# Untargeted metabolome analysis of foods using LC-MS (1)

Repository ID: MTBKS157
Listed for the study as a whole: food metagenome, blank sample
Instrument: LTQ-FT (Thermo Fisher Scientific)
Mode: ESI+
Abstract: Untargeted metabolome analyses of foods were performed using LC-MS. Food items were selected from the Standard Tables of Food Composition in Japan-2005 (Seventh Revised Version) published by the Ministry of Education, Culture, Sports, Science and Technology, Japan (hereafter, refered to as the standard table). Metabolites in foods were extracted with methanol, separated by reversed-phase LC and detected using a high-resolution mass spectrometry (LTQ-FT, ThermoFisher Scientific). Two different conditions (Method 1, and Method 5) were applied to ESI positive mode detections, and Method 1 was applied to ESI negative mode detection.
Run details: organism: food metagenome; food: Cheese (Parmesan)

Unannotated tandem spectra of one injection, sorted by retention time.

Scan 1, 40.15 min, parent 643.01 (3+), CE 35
292.08 55
631.68 242
790.24 95
818.75 999

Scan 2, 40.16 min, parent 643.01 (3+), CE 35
292.11 79
579.04 60
621.54 40
631.77 449
635.66 92
685.31 72
790.06 130
790.79 122
810.25 86
818.55 979
819.23 999

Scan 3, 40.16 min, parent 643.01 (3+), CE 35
292.17 62
621.69 44
631.78 270
635.72 41
790.28 104
810.21 53
818.81 999
819.64 185
820.29 73

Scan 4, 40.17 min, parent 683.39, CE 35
405.86 386
406.52 260
550.47 653
652.37 325
662.21 371
666.45 999
667.69 264
669.08 396
669.75 910
670.76 522
672.43 351

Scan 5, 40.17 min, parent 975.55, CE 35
810.57 859
811.58 431
871.24 473
872.20 307
899.89 311
930.04 399
940.30 999
944.22 383
946.32 455
947.15 292
953.46 374
960.11 275
962.51 718
965.76 735

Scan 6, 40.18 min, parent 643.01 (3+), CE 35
292.19 54
631.77 275
635.48 41
790.35 107
818.80 999
819.68 141

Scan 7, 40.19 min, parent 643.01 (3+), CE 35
292.11 55
631.67 195
685.19 46
790.27 121
810.31 57
818.77 999

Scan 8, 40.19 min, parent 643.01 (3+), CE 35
292.15 66
631.75 265
635.59 66
790.28 105
810.30 53
818.81 999
819.77 221
1909.37 56

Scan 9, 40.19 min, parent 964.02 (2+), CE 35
644.53 598
790.07 196
810.28 361
818.81 925
868.49 188
889.27 309
898.36 471
946.92 999
947.71 409
955.54 480
1042.64 790
1043.58 311
1156.68 564
1157.72 290
1269.72 394
1270.87 353
1283.57 328
1368.84 199

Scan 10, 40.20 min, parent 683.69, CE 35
405.95 368
550.51 340
641.86 195
652.35 283
664.74 278
666.45 657
667.67 356
669.39 999
672.57 389
673.80 185

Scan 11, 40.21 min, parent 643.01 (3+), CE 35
292.13 55
631.90 300
635.69 51
790.25 104
791.22 42
818.82 999
819.72 266

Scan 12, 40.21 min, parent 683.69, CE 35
405.97 457
451.50 208
550.45 340
652.20 336
661.92 222
666.57 898
667.90 428
668.66 187
669.76 999
672.58 241

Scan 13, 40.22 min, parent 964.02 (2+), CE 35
627.50 274
644.43 664
810.18 315
818.77 999
868.30 364
889.31 290
898.23 536
946.82 873
947.56 458
955.67 691
1042.64 966
1043.63 387
1139.59 269
1156.71 793
1157.71 334
1269.78 593
1283.61 447
1284.61 403

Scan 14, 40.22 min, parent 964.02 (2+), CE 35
627.48 370
644.50 641
790.09 245
810.28 429
818.78 856
868.61 227
889.30 236
898.15 474
946.80 999
947.54 272
955.65 337
1042.65 979
1043.68 286
1156.65 671
1157.83 248
1269.74 597
1283.59 533
1368.77 329

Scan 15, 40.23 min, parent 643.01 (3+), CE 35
292.12 70
621.89 41
631.87 360
790.36 116
810.55 42
818.84 999
819.61 290
820.26 143

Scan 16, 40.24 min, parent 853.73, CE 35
405.74 246
802.91 211
810.50 999
811.50 535
821.26 148
827.39 180
829.98 404
836.22 162
837.30 437
838.10 182
838.75 153
839.91 308
840.94 142
841.72 375
842.66 252
843.59 141
844.45 142

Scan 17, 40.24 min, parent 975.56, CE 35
810.55 999
811.60 560
864.01 321
871.13 397
899.88 749
909.37 251
910.73 302
923.71 415
926.71 254
928.65 305
930.08 560
940.18 854
941.03 507
947.01 328
957.48 360
959.90 260
962.02 289
962.66 691

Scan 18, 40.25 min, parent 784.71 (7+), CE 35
691.24 62
751.50 48
757.76 63
760.32 49
768.34 120
770.97 999
774.12 120
827.25 48
844.28 53
854.33 145
869.47 45
893.39 72
908.91 209
928.42 253
1003.34 64
1946.24 72
1976.87 50
1989.87 71

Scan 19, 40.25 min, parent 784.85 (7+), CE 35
691.09 98
740.33 59
751.43 79
757.63 62
768.50 133
770.95 999
773.98 319
802.86 61
833.11 74
854.12 120
854.79 101
860.48 109
889.46 69
893.45 75
908.86 295
928.49 309
1003.09 72
1969.04 408

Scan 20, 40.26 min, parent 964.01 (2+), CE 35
644.47 671
790.17 310
810.26 452
818.52 723
819.27 751
889.38 305
898.32 511
907.35 294
946.81 999
947.68 319
955.70 857
1042.62 870
1043.71 451
1156.65 741
1157.76 367
1269.81 429
1270.78 384
1283.47 359

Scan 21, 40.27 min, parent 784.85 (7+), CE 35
691.12 70
752.58 64
768.51 101
770.95 999
773.64 132
774.36 85
854.38 118
860.53 101
893.41 65
908.72 134
928.42 249
948.43 64
978.43 59
1970.61 110
1971.71 494
1980.36 67
1994.05 239
1996.63 71

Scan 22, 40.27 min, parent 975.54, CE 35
810.57 999
811.62 336
870.81 323
871.64 276
873.98 262
903.68 444
910.46 286
923.55 592
924.42 282
927.14 317
929.72 282
934.23 538
940.00 552
940.81 485
942.29 274
948.57 264
962.38 543
965.73 324

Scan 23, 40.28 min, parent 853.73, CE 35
405.99 174
667.61 135
713.53 162
760.24 180
800.74 120
805.02 142
810.50 999
811.57 399
821.06 202
825.29 141
826.01 126
827.69 140
829.87 251
837.16 246
839.72 307
841.77 300
842.93 159

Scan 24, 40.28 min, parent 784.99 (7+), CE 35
691.26 95
751.54 81
768.36 120
770.93 999
774.19 140
802.76 90
833.62 71
854.38 100
860.64 81
893.19 75
908.77 79
909.47 87
928.42 235
948.02 70
1920.58 109
1924.45 55
1959.56 113
1975.28 158

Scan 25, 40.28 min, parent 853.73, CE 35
405.96 186
713.68 204
739.43 149
770.43 209
778.12 153
795.05 155
805.07 187
808.84 156
810.53 999
811.54 616
820.72 185
821.54 142
827.53 144
830.22 407
837.56 269
839.30 268
841.64 297
844.18 257

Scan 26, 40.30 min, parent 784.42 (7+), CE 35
740.26 45
751.61 47
757.67 43
760.10 40
768.49 118
770.99 999
772.58 51
773.85 96
802.42 51
854.44 110
892.85 50
908.94 179
924.95 52
928.50 191
1003.09 44
1974.98 89

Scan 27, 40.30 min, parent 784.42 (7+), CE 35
691.30 79
768.38 128
770.99 999
774.08 103
833.31 83
854.53 114
893.38 79
908.94 152
928.74 219
1003.06 55
1932.21 55
1941.08 72
1954.57 59
1985.97 54
1986.94 142
1989.27 66
1996.41 96
1998.52 418

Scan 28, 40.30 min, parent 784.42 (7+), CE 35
691.11 61
740.19 53
751.46 63
757.49 46
768.42 102
770.94 999
773.94 136
802.78 44
833.51 49
854.30 86
858.63 41
860.34 67
908.90 203
928.38 224
1003.04 84
1955.26 68
1982.86 53
1997.59 84

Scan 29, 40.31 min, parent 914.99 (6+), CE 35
751.48 71
896.14 99
899.22 999
928.69 132
948.34 266
1110.74 86
1982.59 105
1985.24 71

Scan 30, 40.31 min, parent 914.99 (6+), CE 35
751.42 84
833.19 70
854.23 41
860.27 43
896.22 166
899.22 999
928.64 193
948.28 315
1025.09 47
1030.56 42
1044.92 40
1110.52 84
1879.70 83
1997.16 65

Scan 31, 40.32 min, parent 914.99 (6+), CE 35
751.50 61
854.31 45
860.42 48
896.30 121
899.23 999
928.75 149
948.27 261
1003.00 53
1021.71 51
1028.93 49
1110.27 75
1111.07 49
1895.66 43
1988.14 54

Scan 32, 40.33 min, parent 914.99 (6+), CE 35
751.40 75
833.18 55
892.83 59
896.10 150
899.18 999
900.02 45
928.62 171
948.21 247
1003.08 56
1025.09 53
1028.68 58
1044.86 43
1048.31 54
1110.57 58

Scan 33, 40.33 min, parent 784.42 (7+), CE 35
691.13 73
751.48 55
757.65 79
768.39 216
770.89 999
771.72 45
773.96 139
802.67 46
854.39 103
860.53 80
893.63 46
908.80 125
928.24 105
928.88 90
1947.07 58
1967.39 53
1985.78 58
1998.51 45

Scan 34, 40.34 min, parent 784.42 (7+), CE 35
691.18 55
751.42 60
760.32 43
768.38 123
771.00 999
774.00 187
854.17 79
860.71 54
908.93 192
928.46 235
978.64 49
1926.04 52
1948.24 130
1959.82 125
1969.13 51
1984.19 66
1988.54 66
1990.10 81

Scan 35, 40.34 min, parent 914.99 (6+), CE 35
751.48 56
833.11 69
860.38 44
893.19 45
896.54 74
899.26 999
900.33 45
928.73 204
948.29 202
1028.85 61
1110.40 50
1945.17 108
1968.21 59
1988.79 41

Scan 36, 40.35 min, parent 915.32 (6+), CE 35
751.48 72
854.32 45
860.32 46
896.23 120
899.17 999
900.16 52
928.68 219
948.18 244
1025.01 59
1028.75 49
1030.81 43
1110.71 75
1972.04 67
1990.93 121

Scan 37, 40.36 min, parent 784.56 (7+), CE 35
691.17 100
740.26 64
751.42 61
768.33 147
770.86 999
774.00 193
802.78 55
833.25 85
854.40 76
870.86 49
892.88 53
908.87 175
928.43 215
948.24 73
1003.25 54
1892.19 63
1975.55 52
1998.85 48

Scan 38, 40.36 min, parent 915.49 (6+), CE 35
751.49 72
833.31 56
896.27 149
899.21 999
928.74 208
948.24 210
948.88 54
1028.84 43
1044.96 55
1110.46 80

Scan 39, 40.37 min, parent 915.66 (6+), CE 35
751.46 63
833.44 78
896.20 100
899.29 999
900.56 41
925.06 45
928.85 180
948.37 225
1025.22 53
1048.29 47
1110.47 60
1988.77 52
1997.48 86

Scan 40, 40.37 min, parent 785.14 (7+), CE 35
740.18 49
751.49 51
757.34 50
768.41 82
770.42 54
771.06 999
773.63 83
774.39 93
802.68 42
833.02 50
909.08 192
925.08 42
928.37 160
929.18 55
948.39 41
978.04 45
1986.84 55
1999.15 42

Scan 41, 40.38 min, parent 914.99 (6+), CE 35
751.46 62
833.34 81
896.27 82
899.29 999
928.60 119
948.21 161
948.82 62
1003.14 44
1978.74 139
1998.54 106

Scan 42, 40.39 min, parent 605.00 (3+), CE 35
292.21 52
593.61 195
733.20 104
761.71 999

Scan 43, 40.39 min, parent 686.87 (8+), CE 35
493.94 137
633.79 297
652.59 473
669.19 999
674.73 226
734.26 102
740.15 652
741.07 167
760.20 168
780.08 173
782.96 362
789.78 107
790.50 103
802.76 183
846.02 90
1970.46 619
1972.84 352
1997.86 96

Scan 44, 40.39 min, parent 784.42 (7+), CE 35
691.17 63
751.44 51
752.58 42
757.52 61
768.31 75
771.00 999
772.93 49
774.05 107
802.61 51
860.66 43
908.95 155
928.48 200
1003.16 73
1961.42 43

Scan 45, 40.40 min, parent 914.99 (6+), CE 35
751.51 76
833.17 84
896.22 110
899.16 999
928.59 162
948.19 189
1003.04 65
1025.06 49
1044.75 46
1110.50 95
1912.68 42
1978.32 61
1983.74 70
1999.00 68

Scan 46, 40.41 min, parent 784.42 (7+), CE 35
691.19 90
751.54 72
757.62 52
768.32 108
770.90 999
771.70 57
774.03 169
790.48 74
802.59 49
833.07 73
833.80 42
854.45 84
908.78 208
928.42 217
1003.22 42
1993.94 54

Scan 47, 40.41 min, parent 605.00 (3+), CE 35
292.12 57
593.76 253
733.34 95
761.76 999
762.67 133

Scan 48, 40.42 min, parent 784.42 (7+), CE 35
691.10 77
751.42 70
768.49 200
770.39 53
771.06 999
774.05 190
802.81 93
908.47 40
909.15 171
928.73 193
948.17 41

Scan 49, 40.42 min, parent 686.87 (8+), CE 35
493.87 142
612.27 77
633.83 472
652.71 412
669.18 999
674.73 305
691.24 81
740.16 799
741.15 215
760.38 249
779.78 160
782.89 413
783.57 92
790.67 146
802.67 223
846.24 135
1895.43 164
1947.43 85

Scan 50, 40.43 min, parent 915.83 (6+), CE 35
751.39 79
833.29 61
896.23 82
899.30 999
928.84 158
948.34 217
1025.44 41
1110.53 47
1984.91 58
1995.75 52

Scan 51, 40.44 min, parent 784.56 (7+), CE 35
691.11 74
740.26 60
751.46 50
760.30 61
768.33 134
770.92 999
774.05 89
790.52 55
833.11 46
854.45 79
860.59 50
870.68 47
908.84 211
928.51 180
1002.91 50
1957.23 150
1982.53 64
1996.05 71

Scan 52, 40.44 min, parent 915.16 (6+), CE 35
751.47 79
833.08 51
860.20 46
896.19 165
899.17 999
900.02 46
928.58 187
948.15 249
1002.99 47
1025.07 50
1030.90 57
1044.81 48
1110.46 87
1895.93 82
1972.74 41

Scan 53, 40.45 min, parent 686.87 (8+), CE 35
493.91 242
633.76 456
652.66 434
666.18 100
669.25 999
674.70 344
691.28 112
734.41 117
740.17 779
741.01 148
760.38 285
780.22 156
782.95 517
790.44 102
803.11 124
845.91 94
846.53 115
1953.34 183

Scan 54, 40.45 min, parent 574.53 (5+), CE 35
586.59 145
587.30 147
595.86 469
600.61 252
620.94 275
625.42 266
638.12 363
651.24 502
660.35 504
681.90 535
686.32 380
710.86 178
716.76 210
719.71 999
720.71 218
776.25 244
800.38 210
1970.02 236

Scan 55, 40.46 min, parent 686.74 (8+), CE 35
493.96 142
633.67 425
652.61 372
666.36 115
669.16 999
674.72 306
691.25 114
739.88 420
740.63 479
760.19 132
760.88 91
779.66 129
782.95 583
790.75 144
802.62 152
846.26 159
1959.43 375
1989.96 132

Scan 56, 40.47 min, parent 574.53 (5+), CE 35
564.28 345
586.80 398
595.94 731
600.61 304
620.79 368
625.30 471
638.14 594
651.05 471
651.74 349
660.25 668
681.85 733
686.31 680
716.79 299
719.52 999
720.21 808
776.22 472
800.03 302
1977.82 969

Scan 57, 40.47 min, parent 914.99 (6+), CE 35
751.48 59
833.22 64
896.05 123
899.31 999
928.71 141
948.24 186
1110.34 74
1982.64 42

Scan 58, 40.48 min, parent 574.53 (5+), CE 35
586.77 290
595.53 183
596.27 377
620.87 264
625.28 203
638.11 360
651.23 392
660.27 430
677.21 185
681.54 167
682.20 280
686.27 416
710.84 177
719.63 999
720.66 180
776.22 332
800.33 241
1986.37 494

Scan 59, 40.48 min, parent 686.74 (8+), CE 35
493.87 245
633.82 453
652.73 421
666.22 139
669.21 999
674.72 293
734.44 157
739.99 553
740.65 457
760.22 212
780.15 163
782.93 689
790.69 143
802.63 251
846.04 148
1975.79 216
1984.79 891
1986.48 652

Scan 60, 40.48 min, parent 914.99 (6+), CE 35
751.51 79
833.10 83
860.32 49
893.03 61
896.15 102
899.13 999
899.95 42
928.62 209
948.28 262
1003.09 75
1028.62 44
1048.38 48
1104.46 55
1110.47 96
1921.52 98
1952.35 51
1993.03 113

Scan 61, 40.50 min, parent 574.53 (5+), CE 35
564.35 264
586.73 277
595.88 438
620.92 350
625.36 296
637.85 278
638.51 241
651.32 476
660.31 428
681.76 319
686.41 507
710.85 266
719.69 999
800.25 228
1961.27 605
1989.06 525
1990.61 237
1992.77 645

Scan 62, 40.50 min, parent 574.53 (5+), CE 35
564.45 394
586.77 249
595.56 227
596.16 374
620.78 400
625.19 315
638.17 383
651.25 586
660.24 504
677.26 248
681.91 669
686.17 525
686.86 229
719.46 691
720.15 999
776.27 470
1956.22 238
1987.76 227

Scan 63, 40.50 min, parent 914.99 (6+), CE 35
687.78 43
751.55 79
833.18 58
896.23 110
898.75 56
899.40 999
928.61 111
929.22 79
948.36 274
949.22 52
1028.80 41
1048.38 44
1110.58 50
1947.92 50
1980.64 66
1993.29 82

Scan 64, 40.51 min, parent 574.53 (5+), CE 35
564.26 324
567.73 246
595.59 391
620.84 319
625.29 345
638.21 471
650.95 321
651.61 225
660.18 554
681.64 323
686.26 523
719.74 999
720.70 225
776.28 392
1945.03 284
1958.52 283
1959.72 236
1973.60 936

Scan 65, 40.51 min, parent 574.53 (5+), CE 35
564.16 282
586.77 258
595.80 516
620.68 301
625.24 275
638.00 354
651.32 512
660.26 607
677.25 201
681.86 677
686.32 453
711.12 262
716.81 259
719.69 999
776.23 405
800.25 346
1949.48 462
1969.77 185

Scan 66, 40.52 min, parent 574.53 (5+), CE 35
472.31 223
586.77 188
595.79 339
620.77 290
625.26 442
638.15 371
651.23 337
660.06 228
660.75 226
681.81 296
686.41 486
711.54 192
719.72 999
720.69 227
767.78 191
776.17 286
800.21 180
1970.43 367

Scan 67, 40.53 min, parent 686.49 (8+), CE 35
493.92 328
633.77 512
650.16 122
652.69 677
669.10 999
669.82 171
674.73 250
740.15 814
741.09 284
760.26 170
780.03 193
783.06 711
789.77 148
790.87 200
802.86 463
846.10 179
1917.86 471
1993.46 188

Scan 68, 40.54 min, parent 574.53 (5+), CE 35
472.23 163
595.83 381
600.53 210
620.70 179
625.23 190
638.05 310
651.28 400
660.25 454
681.80 462
686.39 351
707.84 179
710.81 197
716.84 178
719.70 999
767.71 171
776.20 328
800.18 264
1976.39 245

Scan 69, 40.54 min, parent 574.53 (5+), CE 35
564.17 175
567.80 238
586.71 170
595.84 356
620.63 200
625.21 210
638.11 470
651.08 179
651.70 206
660.20 357
681.93 376
686.37 402
710.88 158
719.74 999
720.49 176
776.27 283
800.16 156
1967.67 150

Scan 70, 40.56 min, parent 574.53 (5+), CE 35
564.30 250
596.21 230
620.89 352
625.21 204
638.12 365
651.34 361
660.22 580
682.12 319
686.33 394
710.85 219
719.75 999
767.76 195
776.20 258
1918.48 186
1986.53 213
1987.16 391
1996.73 182
1999.83 200

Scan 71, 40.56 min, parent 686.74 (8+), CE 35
493.93 237
633.81 298
652.65 486
669.18 999
674.65 294
734.52 119
740.20 888
741.10 150
760.21 239
779.94 117
782.84 463
789.68 148
802.71 257
846.20 162
1845.58 283
1925.68 204
1943.06 118
1991.53 230

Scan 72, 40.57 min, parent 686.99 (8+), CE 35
494.00 162
633.84 490
649.88 124
652.70 528
666.35 114
669.23 999
674.81 251
740.18 670
741.04 183
760.31 310
774.12 93
779.79 178
782.98 551
789.91 97
790.68 111
802.75 235
803.38 92
846.27 123

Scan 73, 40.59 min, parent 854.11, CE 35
667.68 160
745.85 159
805.20 189
810.57 999
811.62 526
820.93 315
825.37 182
826.07 162
827.93 161
829.96 200
837.31 163
838.23 170
839.15 157
840.31 233
841.50 269
843.15 159

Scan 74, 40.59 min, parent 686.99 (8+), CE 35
493.95 227
633.84 328
652.68 440
669.20 999
674.78 392
734.39 129
740.19 791
741.14 211
760.29 194
779.57 139
780.29 173
783.08 563
790.71 113
802.72 313
803.53 112
846.24 186
1990.89 169
1996.31 260
